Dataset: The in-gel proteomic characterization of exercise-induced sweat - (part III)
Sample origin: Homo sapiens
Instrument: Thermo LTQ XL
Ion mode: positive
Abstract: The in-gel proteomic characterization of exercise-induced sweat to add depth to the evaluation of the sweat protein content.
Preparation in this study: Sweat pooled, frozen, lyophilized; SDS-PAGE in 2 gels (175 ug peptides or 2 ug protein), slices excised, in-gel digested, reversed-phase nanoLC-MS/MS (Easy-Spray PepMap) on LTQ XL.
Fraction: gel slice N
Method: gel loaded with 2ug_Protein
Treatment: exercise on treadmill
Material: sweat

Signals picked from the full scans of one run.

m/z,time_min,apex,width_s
492.886,8.60,4.2e3,90
484.963,8.73,1.5e4,235
693.856,8.73,5.4e3,128
1028.804,8.73,5.1e3,144
894.826,8.73,5.0e3,68
524.957,8.73,4.4e3,98
826.788,8.73,4.1e3,98
464.967,8.73,4.1e3,61
467.948,8.85,7.7e3,220
566.885,8.85,7.2e3,90
1216.818,8.85,6.6e3,121
690.956,8.85,6.2e3,113
844.864,8.85,5.7e3,98
740.903,8.85,4.7e3,113
754.829,8.85,4.7e3,113
821.811,8.85,4.5e3,83
366.911,8.85,4.3e3,121
802.945,8.85,4.2e3,76
773.868,8.85,4.1e3,45
1384.832,8.85,3.8e3,53
373.962,8.85,3.4e3,68
545.889,8.85,3.1e3,53
740.863,8.98,7.0e3,265
873.847,8.98,5.7e3,181
458.921,8.98,5.1e3,174
606.922,8.98,5.1e3,53
385.913,8.98,5.1e3,151
1182.787,8.98,4.7e3,106
1098.851,8.98,4.7e3,76
899.797,8.98,3.7e3,68
1117.836,8.98,3.5e3,60
573.839,9.10,1.3e4,257
580.958,9.10,8.8e3,235
718.855,9.10,5.9e3,129
672.957,9.10,5.3e3,98
619.918,9.10,4.6e3,136
838.838,9.23,7.7e3,152
622.895,9.23,7.4e3,242
1508.731,9.23,6.2e3,76
558.874,9.23,6.1e3,106
824.858,9.23,5.2e3,128
475.002,9.23,4.1e3,30
1118.790,9.23,4.0e3,83
447.931,9.23,3.8e3,106
563.900,9.35,1.5e4,280
466.914,9.35,1.2e4,287
407.932,9.35,9.1e3,242
501.990,9.35,9.0e3,204
427.938,9.35,6.7e3,113
507.892,9.35,5.0e3,68
502.868,9.35,4.5e3,83
682.878,9.48,1.4e4,83
857.831,9.48,9.0e3,227
776.864,9.48,8.5e3,175
807.933,9.48,7.7e3,106
735.904,9.48,7.5e3,189
1480.810,9.48,5.8e3,68
1604.718,9.48,5.4e3,68
526.912,9.48,5.3e3,144
698.947,9.61,1.2e4,182
428.994,9.61,9.9e3,152
620.937,9.61,7.3e3,212
749.851,9.61,7.3e3,212
1001.862,9.61,5.9e3,76
468.987,9.61,5.8e3,151
421.001,9.61,5.5e3,166
580.862,9.61,5.2e3,83
579.121,9.61,4.4e3,38
1100.822,9.73,8.3e3,166
695.914,9.73,7.7e3,220
558.958,9.73,7.5e3,151
726.838,9.73,5.8e3,159
778.853,9.73,5.8e3,83
1106.798,9.73,5.5e3,144
464.889,9.86,6.0e3,91
600.864,9.86,5.3e3,189
1462.827,9.86,4.7e3,46
464.938,9.99,1.8e4,235
600.894,9.99,1.4e4,250
450.899,9.99,8.7e3,220
590.865,9.99,7.5e3,220
964.902,9.99,6.8e3,204
1100.805,9.99,6.1e3,53
761.849,9.99,4.9e3,106
802.977,9.99,4.4e3,53
995.776,9.99,4.3e3,68
563.928,10.12,1.5e4,204
367.945,10.12,5.7e3,204
731.913,10.12,4.8e3,76
622.858,10.12,4.7e3,53
679.884,10.12,4.0e3,68
469.943,10.24,6.2e3,181
836.819,10.24,5.9e3,53
508.902,10.24,5.6e3,151
760.845,10.24,4.6e3,76
503.914,10.37,1.4e4,257
463.954,10.37,1.3e4,242
1074.858,10.37,7.8e3,235
620.832,10.37,7.0e3,204
1082.776,10.37,6.9e3,91
